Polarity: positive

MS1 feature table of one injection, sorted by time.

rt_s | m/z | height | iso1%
565 | 189.934 | 1.4e1 | -
565 | 112.522 | 9.1e0 | -
565 | 105.077 | 4.1e0 | -
566 | 121.066 | 8.1e0 | -
567 | 110.979 | 1.2e1 | -
567 | 102.958 | 6.1e0 | -
567 | 388.188 | 6.1e0 | -
567 | 185.991 | 5.6e0 | -
567 | 101.102 | 5.1e0 | -
568 | 306.900 | 8.1e0 | -
569 | 100.661 | 6.1e0 | -
569 | 330.835 | 4.1e0 | -
570 | 211.438 | 6.1e0 | -
571 | 108.963 | 1.3e1 | -
571 | 124.965 | 1.2e1 | -
571 | 128.037 | 6.6e0 | -
571 | 103.078 | 3.0e0 | -
572 | 149.988 | 5.1e0 | -
573 | 158.007 | 1.2e1 | -
573 | 297.086 | 1.1e1 | -
573 | 108.518 | 1.0e1 | -
574 | 111.526 | 1.4e1 | -
575 | 178.997 | 1.9e1 | -
575 | 119.958 | 1.5e1 | -
575 | 236.948 | 5.1e0 | -
577 | 149.939 | 1.7e1 | -
577 | 101.077 | 1.2e1 | -
577 | 128.958 | 1.2e1 | -
577 | 112.517 | 7.1e0 | -
578 | 141.990 | 2.4e1 | -
578 | 110.981 | 1.0e1 | -
578 | 155.981 | 1.0e1 | -
578 | 153.133 | 7.1e0 | -
578 | 103.961 | 6.1e0 | -
578 | 285.921 | 4.1e0 | -
580 | 183.930 | 1.3e1 | -
580 | 211.433 | 6.1e0 | -
580 | 174.961 | 4.1e0 | -
581 | 142.999 | 1.6e1 | -
583 | 182.970 | 2.6e1 | -
583 | 184.931 | 2.2e1 | -
583 | 112.956 | 1.5e1 | -
583 | 153.965 | 1.4e1 | -
583 | 102.970 | 3.6e0 | -
585 | 291.893 | 1.7e1 | -
585 | 185.928 | 1.7e1 | -
585 | 189.933 | 1.7e1 | -
586 | 140.953 | 3.2e1 | -
586 | 243.890 | 2.8e1 | 29
587 | 186.003 | 1.7e1 | -
587 | 147.944 | 1.4e1 | -
587 | 241.890 | 1.1e1 | -
587 | 171.153 | 7.1e0 | -
587 | 109.516 | 4.1e0 | -
588 | 191.183 | 1.3e1 | -
589 | 178.994 | 1.5e1 | -
589 | 111.121 | 1.4e1 | -
589 | 126.969 | 1.1e1 | -
589 | 281.061 | 8.1e0 | -
589 | 103.965 | 7.1e0 | -
589 | 258.898 | 6.1e0 | -
590 | 125.966 | 2.1e1 | -
590 | 135.971 | 1.8e1 | -
590 | 149.935 | 8.1e0 | -
591 | 129.131 | 8.1e0 | -
592 | 113.019 | 4.1e0 | -
592 | 211.936 | 3.0e0 | -
592 | 195.915 | 3.0e0 | -
593 | 209.195 | 2.4e1 | -
593 | 100.960 | 1.9e1 | -
593 | 160.080 | 1.3e1 | -
593 | 100.144 | 4.1e0 | -
595 | 142.994 | 2.6e1 | -
595 | 184.931 | 1.8e1 | -
595 | 211.444 | 9.1e0 | -
596 | 101.074 | 1.4e1 | -
596 | 102.011 | 9.1e0 | -
597 | 141.990 | 1.2e1 | -
598 | 300.865 | 8.1e0 | -
598 | 100.244 | 5.1e0 | -
599 | 159.973 | 1.1e1 | -
599 | 211.936 | 3.0e0 | -
600 | 153.132 | 1.4e1 | -
600 | 118.966 | 9.6e0 | -
600 | 179.079 | 7.1e0 | -
601 | 161.978 | 1.1e1 | -
601 | 109.973 | 1.1e1 | -
602 | 139.994 | 2.7e1 | -
602 | 114.967 | 1.9e1 | -
602 | 102.510 | 1.3e1 | -
602 | 158.010 | 1.3e1 | -
603 | 135.119 | 3.3e1 | -
603 | 153.963 | 1.2e1 | -
603 | 106.912 | 7.1e0 | -
604 | 126.974 | 1.3e1 | -
604 | 124.965 | 1.2e1 | -
604 | 103.962 | 1.1e1 | -
604 | 293.898 | 9.1e0 | -
604 | 101.105 | 4.5e0 | -
604 | 211.936 | 3.0e0 | -
